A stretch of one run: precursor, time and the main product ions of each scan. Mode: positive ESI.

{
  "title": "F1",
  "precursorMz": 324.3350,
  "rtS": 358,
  "Mz": [129.0736,146.1121,207.8848,209.8787,209.9957,225.8898,227.8957,245.9051,265.1939],
  "I": [9,4,8,100,5,10,29,10,6]
}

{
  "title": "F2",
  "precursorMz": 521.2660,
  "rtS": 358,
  "Mz": [72.0872,208.1320,209.1385,227.1827,245.1302,284.1604,288.0806,322.0693,334.9937,350.1891,366.2140,440.3404,458.8934,521.2672],
  "I": [16,7,15,8,10,8,10,10,10,8,19,18,11,100]
}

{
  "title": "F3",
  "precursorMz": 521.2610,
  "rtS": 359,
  "Mz": [138.0974,152.0621,169.1087,181.0806,184.0745,197.1334,246.0469,250.0630,268.2030,307.2361,328.1895,405.2718,465.2514,521.2631],
  "I": [6,5,6,8,6,13,7,7,8,17,10,8,7,100]
}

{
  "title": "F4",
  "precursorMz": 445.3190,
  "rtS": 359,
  "Mz": [91.0581,93.0730,105.0737,119.0903,129.0753,131.0903,143.0927,145.1051,155.0914,157.1024,159.1203,183.1162,209.1376,237.1729],
  "I": [100,70,87,75,67,55,64,87,51,52,70,48,87,54]
}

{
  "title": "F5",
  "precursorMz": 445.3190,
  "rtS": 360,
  "Mz": [91.0577,93.0736,95.0909,105.0750,119.0906,131.0917,145.1060,155.0934,157.1049,159.1198,169.1071,171.1236,183.1245,195.1202],
  "I": [58,48,53,100,31,81,87,53,64,66,48,40,43,47]
}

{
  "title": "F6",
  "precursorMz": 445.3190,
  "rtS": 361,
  "Mz": [79.0591,91.0583,93.0723,105.0744,107.0887,119.0883,131.0880,133.1061,143.0928,145.1051,155.0922,157.1042,169.1074,183.1236],
  "I": [40,63,65,85,52,71,74,68,45,100,33,39,47,37]
}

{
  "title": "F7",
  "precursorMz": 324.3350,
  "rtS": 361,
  "Mz": [81.0713,97.0457,105.0752,128.0613,131.0947,133.1067,141.0726,181.1051,193.0015,197.1391,207.8749,209.8809,225.9001,227.8902],
  "I": [9,7,9,6,5,6,15,6,5,5,8,100,9,98]
}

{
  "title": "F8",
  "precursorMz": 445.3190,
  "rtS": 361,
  "Mz": [91.0573,93.0726,95.0900,105.0740,107.0892,117.0739,119.0878,131.0895,133.1083,143.0909,145.1048,147.1201,157.1072,171.1233],
  "I": [63,40,39,100,54,47,72,51,42,37,74,33,57,48]
}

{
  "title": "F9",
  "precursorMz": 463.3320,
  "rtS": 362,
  "Mz": [91.0558,93.0732,95.0907,105.0729,119.0900,131.0890,143.0881,157.1068,159.1212,171.1243,183.1221,185.1403,195.1209,209.1372],
  "I": [74,49,53,100,46,51,41,44,51,91,43,49,44,55]
}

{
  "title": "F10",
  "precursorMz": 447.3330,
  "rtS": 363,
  "Mz": [81.0733,91.0568,93.0723,95.0879,105.0732,119.0891,131.0906,133.1073,143.0904,145.1074,155.0910,169.1075,195.1219,347.8196],
  "I": [31,57,98,48,100,58,64,39,60,36,34,32,43,37]
}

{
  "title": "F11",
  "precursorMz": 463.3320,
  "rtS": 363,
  "Mz": [91.0587,105.0738,107.0877,119.0890,131.0884,133.1051,143.0875,145.1048,157.1058,170.1145,185.1400,189.1706,195.1239,199.1560],
  "I": [47,100,44,45,40,35,83,88,51,36,36,35,53,44]
}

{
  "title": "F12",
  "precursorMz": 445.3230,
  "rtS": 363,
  "Mz": [91.0566,93.0753,95.0901,105.0740,107.0900,117.0724,131.0893,143.0910,145.1070,157.1025,159.1207,183.1205,195.1246,197.1412],
  "I": [83,54,48,100,46,46,52,81,82,47,89,67,48,54]
}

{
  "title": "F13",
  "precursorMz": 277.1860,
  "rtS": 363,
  "Mz": [105.0731,117.0761,132.9108,133.9215,149.9090,150.9149,151.9281,163.0791,167.9197,179.1148,201.0447,219.1458,235.1789,236.1822],
  "I": [30,18,23,66,40,45,35,18,23,78,21,34,100,48]
}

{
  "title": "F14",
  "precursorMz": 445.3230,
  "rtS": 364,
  "Mz": [93.0746,105.0742,119.0915,131.0895,143.0899,145.1048,157.1055,159.1223,169.1058,173.1336,183.1225,197.1381,209.1386,237.1729],
  "I": [59,100,43,58,48,68,42,49,40,33,42,60,35,40]
}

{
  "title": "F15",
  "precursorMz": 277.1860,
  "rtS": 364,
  "Mz": [91.0616,123.0357,128.0648,129.0754,132.9089,133.9183,167.9299,179.1133,201.0506,217.1646,218.9227,219.1509,235.1768,236.1725],
  "I": [12,15,15,13,21,15,15,100,16,24,18,23,90,15]
}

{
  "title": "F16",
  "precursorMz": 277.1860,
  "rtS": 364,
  "Mz": [107.0551,116.0577,129.0748,132.9076,133.9060,133.9179,149.9143,171.1176,173.1053,179.1123,180.1171,201.0501,218.1628,235.1761],
  "I": [9,14,16,24,9,38,31,9,9,100,10,15,12,73]
}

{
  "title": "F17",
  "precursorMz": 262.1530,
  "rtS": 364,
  "Mz": [145.0698,146.0667,146.1020,186.0964,187.1045,188.1090,202.1301,203.1341,205.0867,206.0879,232.1048,246.1210,247.1270,262.1500],
  "I": [5,5,10,21,23,6,6,16,5,8,17,100,37,34]
}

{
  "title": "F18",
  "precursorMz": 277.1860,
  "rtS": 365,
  "Mz": [91.0593,128.0638,129.0735,132.9100,133.9171,149.9109,150.9190,151.9303,167.9160,179.1124,217.1618,219.1452,235.1765,236.1765],
  "I": [13,10,14,31,20,14,12,15,8,100,9,10,70,22]
}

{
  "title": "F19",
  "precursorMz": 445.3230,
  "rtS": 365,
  "Mz": [91.0579,93.0735,95.0903,105.0730,107.0890,121.1048,131.0895,133.1039,145.1054,155.0901,171.1204,185.1384,249.1709,263.1862],
  "I": [85,84,46,97,100,46,67,49,79,57,47,56,46,44]
}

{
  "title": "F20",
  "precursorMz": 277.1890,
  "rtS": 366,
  "Mz": [132.9091,133.9165,149.9134,150.9186,151.9200,161.0961,163.0745,167.9224,179.1113,180.1184,201.0534,219.1456,235.1765,236.1846],
  "I": [30,17,13,13,9,8,7,12,100,10,8,10,57,20]
}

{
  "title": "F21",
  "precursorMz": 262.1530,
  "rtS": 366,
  "Mz": [91.0541,144.0843,145.0734,186.0975,187.1034,188.1153,203.1358,204.1474,205.0855,232.1058,246.1206,247.1278,248.1218,262.1540],
  "I": [6,6,5,20,17,8,8,6,6,15,100,49,9,30]
}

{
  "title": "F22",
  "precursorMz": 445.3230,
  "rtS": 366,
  "Mz": [81.0714,91.0593,93.0730,105.0728,107.0897,117.0761,119.0905,129.0758,133.1061,143.0879,145.1065,159.1222,181.1090,209.1367],
  "I": [34,44,54,100,34,32,50,33,34,37,57,38,38,35]
}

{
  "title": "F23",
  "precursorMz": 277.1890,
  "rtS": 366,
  "Mz": [105.0710,120.0858,129.0735,132.9086,133.9144,149.9108,150.9160,163.0849,167.9198,179.1127,180.1166,217.1637,219.1497,235.1742],
  "I": [19,13,18,19,20,14,14,11,21,75,16,13,13,100]
}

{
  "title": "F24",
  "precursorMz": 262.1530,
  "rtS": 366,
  "Mz": [146.1008,186.0974,187.1013,203.1385,206.0885,232.1045,246.1193,247.1260,248.1294,262.1508],
  "I": [9,17,13,12,8,12,100,43,5,20]
}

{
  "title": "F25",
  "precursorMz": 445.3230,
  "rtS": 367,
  "Mz": [93.0743,105.0749,119.0912,121.1073,129.0734,131.0919,141.0799,145.1059,157.1063,159.1226,171.1234,183.1256,197.1404,209.1432],
  "I": [64,100,70,38,40,58,35,79,65,38,51,42,35,41]
}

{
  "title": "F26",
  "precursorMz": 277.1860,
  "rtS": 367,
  "Mz": [123.0461,132.9101,133.9165,141.0748,142.0830,149.9128,152.9338,167.9246,179.1130,218.9226,219.1448,221.8672,235.1749,236.1836],
  "I": [15,33,31,12,15,15,11,28,87,12,26,26,100,19]
}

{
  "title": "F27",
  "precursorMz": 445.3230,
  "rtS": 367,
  "Mz": [91.0588,93.0730,95.0884,105.0741,107.0894,117.0760,119.0902,133.1074,145.1075,155.0905,157.1051,171.1199,195.1226,209.1407],
  "I": [55,47,32,100,44,46,59,32,64,41,31,40,43,37]
}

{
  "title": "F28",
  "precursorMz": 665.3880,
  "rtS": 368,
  "Mz": [87.0447,203.0609,310.1202,389.2456,441.3181,442.3232,443.3375,485.3180,487.3351,523.4991,524.4857,621.3890,621.4254,622.3965],
  "I": [28,37,27,33,53,36,26,100,50,31,43,35,30,24]
}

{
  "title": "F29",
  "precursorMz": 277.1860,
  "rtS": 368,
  "Mz": [81.0719,105.0723,117.0718,130.0830,132.9055,133.9182,142.0805,149.9092,151.9185,167.9225,168.9324,179.1127,201.1330,235.1772],
  "I": [14,11,19,12,29,74,11,30,11,12,18,100,11,73]
}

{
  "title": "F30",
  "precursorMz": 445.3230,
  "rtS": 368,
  "Mz": [91.0618,93.0732,95.0901,105.0741,119.0880,121.1077,131.0912,143.0907,145.1064,155.0925,156.0942,158.1116,169.1085,183.1196],
  "I": [74,68,64,100,61,41,77,100,70,55,49,53,52,41]
}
